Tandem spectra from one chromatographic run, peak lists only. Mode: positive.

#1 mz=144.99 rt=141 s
++++ (above 50% of base peak):
79.0218 114.9864 122.0193 123.9915
+++ (20-50%):
121.9663 134.9196
++ (5-20%):
84.9602 103.9559 105.9812 116.9093

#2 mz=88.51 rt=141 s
++++ (above 50% of base peak):
86.0040
+++ (20-50%):
76.9988
++ (5-20%):
79.0218

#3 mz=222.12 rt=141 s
++++ (above 50% of base peak):
180.0766 191.1177 222.1239
+++ (20-50%):
163.0499 177.1149
++ (5-20%):
120.0444 122.0601 146.0236 164.1064 176.1066
+ (below 5%):
105.0337 137.0710 162.0661 178.1222

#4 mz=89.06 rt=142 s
++++ (above 50% of base peak):
86.0041 87.0049
+++ (20-50%):
76.9989
++ (5-20%):
77.9961 77.9995 79.0218 82.0114
+ (below 5%):
77.9887

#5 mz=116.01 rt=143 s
++++ (above 50% of base peak):
75.0266 86.0041
+++ (20-50%):
76.9989 93.0371 95.0095 107.0002
++ (5-20%):
79.0218
+ (below 5%):
88.0761 98.0687

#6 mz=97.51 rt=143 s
++++ (above 50% of base peak):
86.0040
+++ (20-50%):
76.9988 95.0092
++ (5-20%):
79.0217

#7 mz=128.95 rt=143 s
++++ (above 50% of base peak):
108.0168
+++ (20-50%):
128.9508
++ (5-20%):
99.0115 100.0012
+ (below 5%):
83.0862 88.9688 111.0807

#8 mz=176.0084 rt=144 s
++++ (above 50% of base peak):
107.0003 116.0055
++ (5-20%):
97.9948 125.0107 137.0016 146.0068
+ (below 5%):
76.9987

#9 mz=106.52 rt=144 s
++++ (above 50% of base peak):
76.9989 86.0041
+++ (20-50%):
79.0548 95.0093
++ (5-20%):
79.0218

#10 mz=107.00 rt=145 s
++++ (above 50% of base peak):
86.0041
+++ (20-50%):
76.9989 79.0548
++ (5-20%):
79.0218 95.0093
+ (below 5%):
107.0003

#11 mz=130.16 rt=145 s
++++ (above 50% of base peak):
130.1591
+++ (20-50%):
109.0151
++ (5-20%):
97.0082 100.0099 108.0168 116.9663
+ (below 5%):
78.9977 80.9458 88.9532 99.0117 101.0056 118.9903 120.0239

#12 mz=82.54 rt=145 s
++++ (above 50% of base peak):
80.0348

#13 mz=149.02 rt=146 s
++++ (above 50% of base peak):
149.0233
++ (5-20%):
116.9664 121.0286
+ (below 5%):
80.9455 93.0336 93.0703 98.9561 108.0168 115.9705 118.9904 121.0392 121.9662 130.9665 131.0492 138.0183 138.9861 139.0086 146.9586

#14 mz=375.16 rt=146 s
++++ (above 50% of base peak):
97.0652
+++ (20-50%):
131.0526 146.0632 184.0968
++ (5-20%):
79.0549 98.0970 113.0423 128.0528 130.0685 148.0787 192.0690
+ (below 5%):
96.0813

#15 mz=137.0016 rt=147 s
++++ (above 50% of base peak):
116.0055
+++ (20-50%):
86.0041 107.0003
++ (5-20%):
76.9988 95.0092 125.0106
+ (below 5%):
97.9948 108.9950

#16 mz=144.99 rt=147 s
++++ (above 50% of base peak):
79.0218 114.9864 121.9663 122.0194 123.9915
+++ (20-50%):
134.9196
++ (5-20%):
84.9602 103.9559 104.0088 105.9813 116.9097
+ (below 5%):
97.0081

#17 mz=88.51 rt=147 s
++++ (above 50% of base peak):
86.0041
+++ (20-50%):
76.9989
++ (5-20%):
79.0218
+ (below 5%):
77.9885

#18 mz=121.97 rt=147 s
++++ (above 50% of base peak):
80.9456 116.9664
+++ (20-50%):
98.9561

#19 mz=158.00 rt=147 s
++++ (above 50% of base peak):
79.0218 106.9923 116.0055 125.0026
+++ (20-50%):
80.0252 97.0080 107.0003
++ (5-20%):
78.9976 80.0211 97.9951 102.0920 107.9982 158.0029
+ (below 5%):
86.0040

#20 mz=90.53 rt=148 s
++++ (above 50% of base peak):
86.0041 88.0049
+++ (20-50%):
76.9988 79.0184 88.0004
++ (5-20%):
77.9886 78.9954 79.0224 83.0101 88.0236

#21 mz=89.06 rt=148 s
++++ (above 50% of base peak):
86.0041 87.0049
+++ (20-50%):
76.9989 77.9999
++ (5-20%):
79.0218 82.0116 89.0602

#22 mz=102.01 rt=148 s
++++ (above 50% of base peak):
83.0102 97.0081
+++ (20-50%):
78.9977 84.0531 88.0007 90.0239
++ (5-20%):
77.8761 79.0184 83.0456 89.9990

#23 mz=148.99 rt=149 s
++++ (above 50% of base peak):
116.9664 121.0285
+++ (20-50%):
108.0167 115.9701 139.0093
++ (5-20%):
79.0219 79.9494 80.9457 89.9404 93.0703 98.9561 121.9662 130.9667 138.9862
+ (below 5%):
93.0338 131.0859 146.9595

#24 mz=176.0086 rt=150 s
++++ (above 50% of base peak):
116.0054
+++ (20-50%):
107.0002
++ (5-20%):
97.9949 125.0106 137.0015 146.0069

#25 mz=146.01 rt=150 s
++++ (above 50% of base peak):
116.0054
+++ (20-50%):
107.0002
++ (5-20%):
86.0040 87.0445 125.0106
+ (below 5%):
76.9987

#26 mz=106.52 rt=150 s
++++ (above 50% of base peak):
86.0041
+++ (20-50%):
76.9989 95.0093
++ (5-20%):
79.0219 79.0548

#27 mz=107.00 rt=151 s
++++ (above 50% of base peak):
86.0041
+++ (20-50%):
76.9989 79.0548 95.0093
++ (5-20%):
79.0218
+ (below 5%):
91.0547 107.0004

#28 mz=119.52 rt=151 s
++++ (above 50% of base peak):
78.9503 79.0218 91.0547 108.0167 114.9711
+++ (20-50%):
76.9988 86.0040 96.9606
++ (5-20%):
87.0020 92.0580 101.0057
+ (below 5%):
95.0095 96.0072 99.0116 100.0233 108.9952

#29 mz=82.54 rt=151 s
++++ (above 50% of base peak):
80.0351

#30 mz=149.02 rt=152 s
++++ (above 50% of base peak):
149.0234
++ (5-20%):
108.0168 116.9665 121.0287
+ (below 5%):
79.0217 79.9495 80.9456 93.0341 98.9561 99.0115 107.9507 115.9704 118.9902 121.9663 130.9667 138.0183 138.9859 139.0091

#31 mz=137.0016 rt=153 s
++++ (above 50% of base peak):
116.0054
+++ (20-50%):
86.0041 107.0003
++ (5-20%):
76.9988 95.0093 125.0106
+ (below 5%):
97.9948

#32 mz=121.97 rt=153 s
++++ (above 50% of base peak):
80.9456 116.9664
++ (5-20%):
98.9560

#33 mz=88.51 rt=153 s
++++ (above 50% of base peak):
86.0041
+++ (20-50%):
76.9989
++ (5-20%):
79.0218

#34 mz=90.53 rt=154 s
++++ (above 50% of base peak):
86.0041 88.0002 88.0051
+++ (20-50%):
76.9988 79.0183
++ (5-20%):
77.9886 78.9953 79.0224 83.0100 87.0044 88.0237

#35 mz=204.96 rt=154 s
++++ (above 50% of base peak):
187.0501
+++ (20-50%):
149.0234 176.9695
++ (5-20%):
116.9663 161.0699
+ (below 5%):
98.8541 119.0603 149.1324

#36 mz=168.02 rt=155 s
++++ (above 50% of base peak):
108.0168 138.0182
+++ (20-50%):
129.0129
++ (5-20%):
78.0140 79.0217 99.0116 116.9664 131.0069 134.9196 139.9822 142.9816 144.9615 144.9975

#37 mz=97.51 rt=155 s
++++ (above 50% of base peak):
86.0041
+++ (20-50%):
76.9989
++ (5-20%):
79.0218 95.0093

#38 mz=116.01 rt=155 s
++++ (above 50% of base peak):
86.0042
+++ (20-50%):
75.0267 76.9989 93.0372 95.0093 107.0004
++ (5-20%):
79.0219

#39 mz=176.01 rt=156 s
++++ (above 50% of base peak):
107.0003 116.0055
++ (5-20%):
97.9950 125.0107 137.0015 146.0069
+ (below 5%):
86.0040

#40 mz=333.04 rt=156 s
++++ (above 50% of base peak):
299.0568 333.0445
+++ (20-50%):
167.0260 200.0058
++ (5-20%):
168.0338 268.0924
+ (below 5%):
274.0617 300.0651 316.0172

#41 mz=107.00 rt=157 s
++++ (above 50% of base peak):
86.0041
+++ (20-50%):
76.9989 79.0548 95.0093
++ (5-20%):
79.0218
+ (below 5%):
91.0547 107.0003

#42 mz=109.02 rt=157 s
++++ (above 50% of base peak):
86.0041
+++ (20-50%):
76.9988 95.0094
++ (5-20%):
79.0218 81.0704 88.0005
+ (below 5%):
78.9954 79.0549 81.0340

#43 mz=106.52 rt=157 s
++++ (above 50% of base peak):
86.0041
+++ (20-50%):
76.9989 95.0093
++ (5-20%):
79.0218 79.0548

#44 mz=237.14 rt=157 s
++++ (above 50% of base peak):
176.9694 237.1425
+++ (20-50%):
195.0958
++ (5-20%):
116.9665 123.0636 164.1068 165.1104 178.0696 191.0898 194.0922 219.1318
+ (below 5%):
122.0602 164.0536 177.0850

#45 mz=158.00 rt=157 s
++++ (above 50% of base peak):
116.0055
+++ (20-50%):
79.0218 106.9923 107.0003 125.0027
++ (5-20%):
80.0211 80.0252 86.0041 97.0080 97.9950 117.0033 125.0108 146.0072
+ (below 5%):
76.9988 78.9977 107.9980

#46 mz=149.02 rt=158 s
++++ (above 50% of base peak):
149.0233
++ (5-20%):
108.0168 115.9703 116.9664 121.0286
+ (below 5%):
79.0218 79.9494 80.9456 93.0341 98.9560 99.0114 121.1011 121.9664 131.0491 138.0181 138.9860 139.0083 146.9588

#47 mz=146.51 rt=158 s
++++ (above 50% of base peak):
107.0003 116.0055
++ (5-20%):
79.0219 86.0041 87.0446 97.9949 117.0032 123.9645 125.0104 137.0117
+ (below 5%):
76.9989 107.9984 108.9950

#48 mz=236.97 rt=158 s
++++ (above 50% of base peak):
176.9695
+++ (20-50%):
165.1105 195.0960
++ (5-20%):
116.9666 122.0602 123.0637 164.1070 177.0848 178.0694 191.0897 194.0925 219.1322
+ (below 5%):
146.0237 147.0273 152.0900 164.0539

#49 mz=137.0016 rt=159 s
++++ (above 50% of base peak):
116.0055
+++ (20-50%):
86.0041 107.0003
++ (5-20%):
76.9988 95.0093 125.0106
+ (below 5%):
97.9948 108.9952

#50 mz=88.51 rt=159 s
++++ (above 50% of base peak):
86.0041
+++ (20-50%):
76.9989
++ (5-20%):
79.0218
+ (below 5%):
77.9885

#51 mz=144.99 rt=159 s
++++ (above 50% of base peak):
79.0218 114.9864 121.9663 122.0194 123.9915
+++ (20-50%):
134.9198
++ (5-20%):
84.9603 103.9557 116.9095
+ (below 5%):
97.0081

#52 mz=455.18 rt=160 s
++++ (above 50% of base peak):
308.1253
+++ (20-50%):
134.0601
++ (5-20%):
175.0726

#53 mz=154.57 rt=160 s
++++ (above 50% of base peak):
105.0577 132.0445 133.0522 137.0472
+++ (20-50%):
104.0499
++ (5-20%):
113.9639 130.9819 134.0586
+ (below 5%):
81.0704 91.0546 95.0861 109.1017 116.9663 126.0559 146.0531

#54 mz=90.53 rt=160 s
++++ (above 50% of base peak):
79.0184 86.0041 88.0001 88.0051
+++ (20-50%):
76.9989 88.0238
++ (5-20%):
77.9884 78.9954 83.0101

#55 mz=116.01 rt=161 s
++++ (above 50% of base peak):
75.0267 76.9989 86.0042
+++ (20-50%):
93.0372 95.0092 107.0004
++ (5-20%):
88.0762
+ (below 5%):
79.0221 108.9942

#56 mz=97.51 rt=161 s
++++ (above 50% of base peak):
86.0041
+++ (20-50%):
76.9989 95.0093
++ (5-20%):
79.0218

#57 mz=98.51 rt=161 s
++++ (above 50% of base peak):
86.0041
+++ (20-50%):
76.9989 95.0093
++ (5-20%):
79.0218 80.9456 81.0704 87.0044

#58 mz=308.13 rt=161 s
++++ (above 50% of base peak):
134.0601 175.0727

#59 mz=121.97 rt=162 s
++++ (above 50% of base peak):
80.9456 116.9664
+++ (20-50%):
98.9560

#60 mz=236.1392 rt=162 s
++++ (above 50% of base peak):
236.1391
+++ (20-50%):
164.1069 194.0923
++ (5-20%):
122.0602 176.0816 177.0657 190.0860 218.1287
+ (below 5%):
105.0337 120.0443 133.0760 146.0235 148.0395 151.0865 163.0503 175.9734

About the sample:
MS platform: Q Exactive
Run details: method: Q Exactive; dose: 10 uM; material: mixture of 137 standard compounds; run type: standard
Dataset: 137 Standarts QE No Background
Tags: Calibration Curve, 137 Standards
